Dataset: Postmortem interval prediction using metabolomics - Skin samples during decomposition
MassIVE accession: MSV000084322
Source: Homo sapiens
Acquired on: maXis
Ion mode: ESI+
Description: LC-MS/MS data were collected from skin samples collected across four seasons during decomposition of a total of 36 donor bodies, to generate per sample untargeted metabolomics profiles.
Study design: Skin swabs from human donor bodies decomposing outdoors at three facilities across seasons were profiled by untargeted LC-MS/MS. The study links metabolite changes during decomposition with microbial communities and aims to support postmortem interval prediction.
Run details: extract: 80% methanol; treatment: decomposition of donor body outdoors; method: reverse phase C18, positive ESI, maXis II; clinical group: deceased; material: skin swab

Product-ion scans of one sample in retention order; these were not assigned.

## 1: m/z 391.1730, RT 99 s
113.134:79 114.137:107 155.040:70 156.995:81 181.088:189 233.024:168 233.078:999 234.068:161 285.061:73 314.970:84

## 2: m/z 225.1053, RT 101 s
141.091:999 189.128:957 200.960:666 207.159:458 209.082:687

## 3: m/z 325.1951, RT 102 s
139.118:139 142.083:131 193.033:152 215.037:160 237.080:145 247.205:173 265.258:291 267.124:141 278.102:120 325.195:999

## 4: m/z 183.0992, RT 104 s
83.055:347 109.049:250 123.068:358 140.951:266 159.968:831 165.053:385 165.101:402 166.048:255 167.065:722 177.984:999

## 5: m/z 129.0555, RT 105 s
93.072:205 111.083:258 129.058:999

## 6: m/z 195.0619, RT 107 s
133.082:104 195.064:999

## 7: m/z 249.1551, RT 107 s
143.057:201 146.089:183 173.021:149 206.103:152 226.909:134 232.107:116 249.157:999

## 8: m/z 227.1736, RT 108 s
95.081:105 100.113:184 120.090:98 149.065:198 163.927:83 165.095:119 167.111:83 209.152:119 210.170:100 227.172:999

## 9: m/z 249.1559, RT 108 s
161.997:853 177.003:500 195.100:707 203.060:999 212.126:146 214.078:512 230.099:146 232.145:756

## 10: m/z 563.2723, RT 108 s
102.048:70 249.155:999 250.160:375 291.017:53 337.110:162 365.135:236 366.131:87 411.133:59 475.097:53 518.063:55

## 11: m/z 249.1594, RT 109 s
86.066:862 113.056:500 181.078:999 183.107:658 212.064:533 231.087:533 232.059:647

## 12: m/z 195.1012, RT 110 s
152.094:241 179.072:208 181.038:179 195.101:999

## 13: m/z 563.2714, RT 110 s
218.068:52 249.090:64 249.159:999 250.161:163 277.096:61 325.094:53 336.964:67 337.060:83 337.101:75 365.131:225

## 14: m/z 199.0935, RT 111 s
105.035:100 106.041:134 106.989:84 123.044:104 139.043:88 163.121:86 169.063:96 180.072:78 197.026:126 199.092:999

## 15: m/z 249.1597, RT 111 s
176.044:68 189.126:196 197.008:163 213.137:136 221.063:86 234.075:53 241.005:101 249.160:999

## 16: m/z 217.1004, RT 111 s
105.030:427 144.074:290 173.072:260 176.047:264 183.094:299 197.002:480 198.150:400 199.108:348 201.122:304 217.097:999

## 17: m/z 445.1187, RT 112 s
175.112:215 197.045:159 233.074:999 234.069:170 241.009:155 241.079:170 291.083:257 425.152:165 443.196:221 445.118:945

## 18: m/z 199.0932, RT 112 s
103.048:97 141.085:67 145.071:118 156.076:91 163.140:106 165.092:97 166.058:155 176.973:87 181.084:67 199.096:999

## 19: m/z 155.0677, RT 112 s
105.023:145 109.099:53 117.015:175 119.087:181 133.066:151 155.068:999

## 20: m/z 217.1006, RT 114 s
113.102:143 144.081:246 162.989:180 171.070:270 172.052:225 183.061:188 183.090:540 189.039:148 198.097:183 217.099:999

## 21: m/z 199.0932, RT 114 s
105.012:32 105.969:21 107.093:47 141.077:98 153.093:62 160.994:43 165.092:70 181.089:228 199.096:999

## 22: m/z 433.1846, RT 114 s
181.040:105 223.096:155 225.048:45 225.106:113 233.031:41 233.080:999 234.079:153 257.055:41 278.077:57 310.990:48

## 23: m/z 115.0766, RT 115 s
97.054:145 115.075:999

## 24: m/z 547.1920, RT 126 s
202.134:32 233.032:33 233.071:90 233.148:205 234.149:40 336.998:38 337.102:999 338.048:37 338.100:217 339.113:41

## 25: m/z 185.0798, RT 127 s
97.066:104 107.079:71 111.088:180 125.061:76 151.028:118 153.056:164 154.057:98 167.106:192 170.062:92 185.078:999

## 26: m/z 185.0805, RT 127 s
98.950:51 125.053:219 126.070:62 127.034:55 143.964:51 153.057:182 154.027:69 155.076:58 185.077:999

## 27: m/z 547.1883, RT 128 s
233.071:101 233.143:127 234.076:25 235.999:22 277.049:27 333.072:21 337.104:999 338.108:176 339.111:31 343.136:20

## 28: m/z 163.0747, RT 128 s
105.023:132 105.038:141 106.021:48 106.039:173 117.077:38 163.072:999

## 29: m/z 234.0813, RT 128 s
110.975:73 154.129:103 171.107:132 172.116:78 183.063:83 189.032:79 189.119:77 194.852:76 216.171:161 234.082:999

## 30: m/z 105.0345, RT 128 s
105.005:105 105.033:999 105.064:115 105.107:45
